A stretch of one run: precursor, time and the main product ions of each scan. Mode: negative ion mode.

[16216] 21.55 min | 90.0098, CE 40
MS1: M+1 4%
87.441   12
90.010   999

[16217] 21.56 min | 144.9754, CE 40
61.144   845
64.916   857
91.136   999

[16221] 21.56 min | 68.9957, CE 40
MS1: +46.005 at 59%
55.381   62
63.489   62
68.996   999

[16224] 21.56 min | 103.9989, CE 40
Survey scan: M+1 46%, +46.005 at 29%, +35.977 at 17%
52.195   999
65.743   973
67.835   894

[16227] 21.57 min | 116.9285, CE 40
58.227   23
63.456   22
86.458   22
91.475   28
100.926   999

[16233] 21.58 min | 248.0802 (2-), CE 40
61.988   125
110.400   35
176.994   58
181.068   38
183.049   37
184.002   806
184.505   130
190.099   38
248.080   999

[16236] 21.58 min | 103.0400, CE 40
69.080   955
81.672   999
93.235   975

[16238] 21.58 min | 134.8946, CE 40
90.924   41
99.926   45
118.879   38
134.895   999

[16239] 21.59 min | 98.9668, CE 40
62.876   999
93.771   878

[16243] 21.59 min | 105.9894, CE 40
59.996   808
71.916   239
78.959   999
80.061   240

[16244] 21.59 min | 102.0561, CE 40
61.988   646
73.030   999
102.056   730

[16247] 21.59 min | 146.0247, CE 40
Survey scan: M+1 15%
53.657   168
59.206   152
146.025   999

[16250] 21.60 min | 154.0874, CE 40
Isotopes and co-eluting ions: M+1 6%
52.019   41
61.988   199
85.004   437
88.000   196
110.062   51
118.035   44
127.026   693
147.185   45
154.087   999

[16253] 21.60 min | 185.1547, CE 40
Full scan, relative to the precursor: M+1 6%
141.092   74
185.155   999

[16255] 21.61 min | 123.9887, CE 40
55.882   999
62.964   824
68.165   884
83.811   945
92.428   747

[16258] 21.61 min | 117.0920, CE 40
84.030   18
99.926   999

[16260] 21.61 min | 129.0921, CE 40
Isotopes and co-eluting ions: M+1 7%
68.635   146
83.219   143
88.904   158
105.994   147
129.093   999

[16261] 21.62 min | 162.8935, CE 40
56.996   21
61.988   19
89.043   13
101.024   16
116.921   249
122.968   22
133.066   74
145.891   54
147.082   17
162.894   999

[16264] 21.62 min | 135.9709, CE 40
109.942   402
124.969   167
135.971   999

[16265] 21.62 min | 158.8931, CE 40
92.996   38
113.097   41
115.076   43
141.890   34
158.893   999

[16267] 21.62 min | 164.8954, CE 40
74.991   54
91.022   54
93.001   32
105.100   23
121.029   303
136.053   35
147.893   76
149.009   626
164.896   999

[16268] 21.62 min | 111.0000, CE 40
65.998   592
111.000   999

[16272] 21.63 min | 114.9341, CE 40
71.050   24
93.028   17
97.931   309
114.934   999

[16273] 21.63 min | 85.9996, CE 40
50.085   54
67.122   53
86.000   999

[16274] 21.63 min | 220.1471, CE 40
55.047   9
116.928   9
148.053   81
177.130   10
202.851   9
204.150   9
205.123   325
220.148   999

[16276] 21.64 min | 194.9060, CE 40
107.014   43
116.929   57
117.929   84
125.024   64
135.009   264
153.019   87
160.893   56
177.895   851
178.903   92
181.002   999

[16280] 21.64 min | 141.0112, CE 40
51.066   383
56.866   398
62.533   403
64.864   475
72.261   409
96.563   408
114.759   397
124.996   395
141.011   999

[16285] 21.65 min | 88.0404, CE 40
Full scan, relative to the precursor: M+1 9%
75.624   325
86.059   292
88.040   999

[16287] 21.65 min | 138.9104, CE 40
109.025   152
115.921   999
138.911   668

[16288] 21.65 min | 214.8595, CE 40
90.923   161
110.030   50
110.850   44
114.934   312
116.928   390
156.038   47
192.030   48
197.857   999
214.860   671

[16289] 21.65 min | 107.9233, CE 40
99.926   999

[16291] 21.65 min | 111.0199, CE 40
65.998   999
74.012   325
111.020   985

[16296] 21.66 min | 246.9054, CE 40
79.957   60
246.906   999

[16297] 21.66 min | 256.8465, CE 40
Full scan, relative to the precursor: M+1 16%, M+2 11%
99.926   33
116.929   999
130.053   28
156.895   70
231.252   30

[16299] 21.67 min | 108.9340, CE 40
90.924   999
91.043   440
94.004   510

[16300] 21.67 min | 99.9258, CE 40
56.920   69
58.707   56
81.903   55
87.284   52
94.349   53
99.926   999

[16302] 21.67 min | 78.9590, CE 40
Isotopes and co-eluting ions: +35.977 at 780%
53.564   28
70.487   33
78.959   999

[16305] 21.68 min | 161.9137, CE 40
61.988   23
115.921   999
144.892   13
161.914   147

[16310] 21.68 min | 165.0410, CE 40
74.991   86
87.983   34
121.030   436
147.893   128
149.010   999
150.032   40
165.041   203

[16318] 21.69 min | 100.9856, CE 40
55.970   748
56.996   999
65.037   801
86.026   897

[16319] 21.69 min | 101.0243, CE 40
56.996   999
96.616   424

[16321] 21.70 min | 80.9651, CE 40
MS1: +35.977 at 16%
65.078   34
78.959   71
80.965   999

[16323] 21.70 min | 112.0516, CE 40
63.527   138
74.735   145
112.052   999

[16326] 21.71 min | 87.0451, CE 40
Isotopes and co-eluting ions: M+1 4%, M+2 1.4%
66.833   36
70.540   40
71.759   40
78.959   60
87.045   999

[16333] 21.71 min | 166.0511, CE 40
68.996   9
79.957   608
80.965   39
136.053   10
150.010   11
166.054   999

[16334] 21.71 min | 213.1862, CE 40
142.014   34
197.992   999
213.186   621

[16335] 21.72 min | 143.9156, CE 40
59.414   429
61.526   489
79.744   478
80.277   510
88.567   445
89.956   473
93.567   414
99.926   999

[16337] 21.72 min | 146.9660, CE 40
54.776   102
61.988   999
68.513   91
100.851   102
106.575   104
111.362   106
133.010   97

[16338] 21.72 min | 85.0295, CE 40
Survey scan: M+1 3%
50.956   120
53.007   140
85.029   999

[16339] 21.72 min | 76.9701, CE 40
55.076   7
59.967   22
59.985   13
61.964   7
76.970   999

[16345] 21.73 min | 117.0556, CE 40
99.926   999

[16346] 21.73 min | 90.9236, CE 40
59.967   77
74.991   999
75.962   20
76.970   11
90.924   126

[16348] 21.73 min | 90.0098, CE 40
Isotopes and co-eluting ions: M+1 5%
52.804   12
67.308   14
88.219   13
90.010   999

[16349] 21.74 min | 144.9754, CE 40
52.142   959
57.639   999
68.423   880

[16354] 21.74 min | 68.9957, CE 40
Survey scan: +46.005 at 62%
55.620   60
62.347   57
65.765   59
66.808   58
68.996   999

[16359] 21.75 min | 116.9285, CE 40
88.774   26
100.926   999
105.297   24

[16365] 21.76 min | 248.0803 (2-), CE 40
53.450   46
61.988   150
79.957   58
184.002   746
184.504   108
191.010   50
242.492   51
248.080   999
304.263   62
379.486   49

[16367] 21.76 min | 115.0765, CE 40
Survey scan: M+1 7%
53.122   39
88.311   45
99.423   43
99.926   999
104.685   40

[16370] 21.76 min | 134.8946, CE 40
90.924   65
93.035   49
134.895   999

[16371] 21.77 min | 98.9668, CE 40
52.255   969
63.190   988
80.605   896
84.648   999
93.498   937

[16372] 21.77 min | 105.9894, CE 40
59.996   648
60.479   249
78.225   290
78.959   999

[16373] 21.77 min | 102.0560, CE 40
61.988   999
102.055   601

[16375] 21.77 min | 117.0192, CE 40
99.926   999

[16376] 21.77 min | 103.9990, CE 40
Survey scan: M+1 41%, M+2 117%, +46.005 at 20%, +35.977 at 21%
57.625   943
67.989   909
73.646   999
80.617   955

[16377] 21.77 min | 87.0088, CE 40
58.689   999

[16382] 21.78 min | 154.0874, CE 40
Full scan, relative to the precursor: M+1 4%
61.985   45
61.988   256
66.010   47
85.004   461
88.000   124
102.031   63
107.927   50
127.026   798
149.081   48
154.087   999

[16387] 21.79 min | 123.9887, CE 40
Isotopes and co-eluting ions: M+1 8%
70.498   747
77.531   999

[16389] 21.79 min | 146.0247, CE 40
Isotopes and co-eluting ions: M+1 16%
50.739   216
51.904   208
65.481   268
101.191   257
146.025   999

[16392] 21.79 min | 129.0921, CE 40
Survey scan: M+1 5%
55.659   202
57.375   208
63.130   209
67.975   194
85.127   179
97.772   177
100.733   213
129.092   999

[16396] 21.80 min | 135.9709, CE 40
52.044   140
80.965   168
109.942   288
135.971   999

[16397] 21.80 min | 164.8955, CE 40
57.045   25
74.991   58
91.022   28
93.034   22
121.030   262
136.053   31
147.893   61
149.010   599
164.896   999

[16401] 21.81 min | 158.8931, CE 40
57.994   25
92.996   30
107.035   21
113.098   27
118.089   23
141.890   37
158.893   999

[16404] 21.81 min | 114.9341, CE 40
70.177   19
97.931   319
114.934   999

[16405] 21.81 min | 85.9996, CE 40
65.975   55
68.911   51
86.000   999

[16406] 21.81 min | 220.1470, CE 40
55.036   12
55.039   12
116.928   13
148.053   73
159.209   9
204.146   10
205.124   333
220.147   999

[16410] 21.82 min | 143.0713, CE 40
143.009   120
143.108   999

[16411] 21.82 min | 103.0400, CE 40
57.034   999
62.039   786
93.746   889

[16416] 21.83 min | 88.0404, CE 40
51.097   434
53.259   428
59.502   469
73.581   547
88.041   999

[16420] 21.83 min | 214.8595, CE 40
73.092   78
90.924   245
114.934   383
116.928   358
197.857   999
214.860   682

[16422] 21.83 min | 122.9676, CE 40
52.850   538
78.959   999
81.279   643
93.438   578
106.395   716

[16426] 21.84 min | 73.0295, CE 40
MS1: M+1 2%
73.030   999

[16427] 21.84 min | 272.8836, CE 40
61.988   84
83.954   11
99.926   25
103.978   15
116.929   999
125.944   12
155.914   12
236.862   28
254.873   32
272.883   321

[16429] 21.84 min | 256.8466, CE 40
99.926   47
108.006   31
116.929   999
148.908   29
156.895   38
170.850   33
245.120   32
256.850   57

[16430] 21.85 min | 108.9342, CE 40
53.139   205
58.764   201
64.824   214
65.634   195
90.923   999
106.615   229

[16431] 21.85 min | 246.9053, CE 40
70.906   35
165.879   47
170.027   41
200.860   44
228.183   99
242.067   43
246.906   999

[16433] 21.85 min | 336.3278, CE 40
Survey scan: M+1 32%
115.921   220
255.946   150
274.881   285
336.328   999

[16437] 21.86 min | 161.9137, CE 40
61.988   17
99.926   19
115.921   999
161.914   169

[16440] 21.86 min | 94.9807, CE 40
59.215   38
77.970   999

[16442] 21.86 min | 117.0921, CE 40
99.926   999

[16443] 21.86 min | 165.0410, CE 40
74.991   65
80.099   30
93.034   41
121.029   434
136.053   69
147.893   114
149.009   999
165.041   163

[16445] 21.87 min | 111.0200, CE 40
65.998   999
102.095   293
111.020   700

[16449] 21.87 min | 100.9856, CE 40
51.226   411
56.996   999

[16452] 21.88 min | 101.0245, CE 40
56.996   999
60.918   344

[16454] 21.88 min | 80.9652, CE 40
78.081   34
78.959   102
80.965   999

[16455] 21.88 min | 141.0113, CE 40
50.376   299
52.299   288
96.260   338
141.011   999

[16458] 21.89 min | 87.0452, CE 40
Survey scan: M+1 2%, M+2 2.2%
54.988   37
59.898   42
68.725   47
87.045   999

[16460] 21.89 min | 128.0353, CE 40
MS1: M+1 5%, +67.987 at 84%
58.630   568
61.257   433
64.851   535
105.651   459
128.035   999

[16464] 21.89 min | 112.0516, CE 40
58.085   117
64.671   111
103.499   123
112.052   999

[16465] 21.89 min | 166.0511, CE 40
79.957   569
80.965   37
136.053   11
150.010   9
166.054   999

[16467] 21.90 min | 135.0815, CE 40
118.134   439
135.081   999

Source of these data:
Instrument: Thermo Q Exactive HF-X Orbitrap
Run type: pooled QC
Method: negative ion data-dependent MS/MS
Run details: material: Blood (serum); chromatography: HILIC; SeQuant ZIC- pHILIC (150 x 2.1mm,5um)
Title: Aromatic Microbial Metabolite Hippuric Acid Potentiates Pro-Inflammatory Responses in Macrophages through TLR-MyD88 Signaling and Lipid Remodeling - Non-targeted metabolomics of C57BL/6 mice infected with Escherichia coli
Repository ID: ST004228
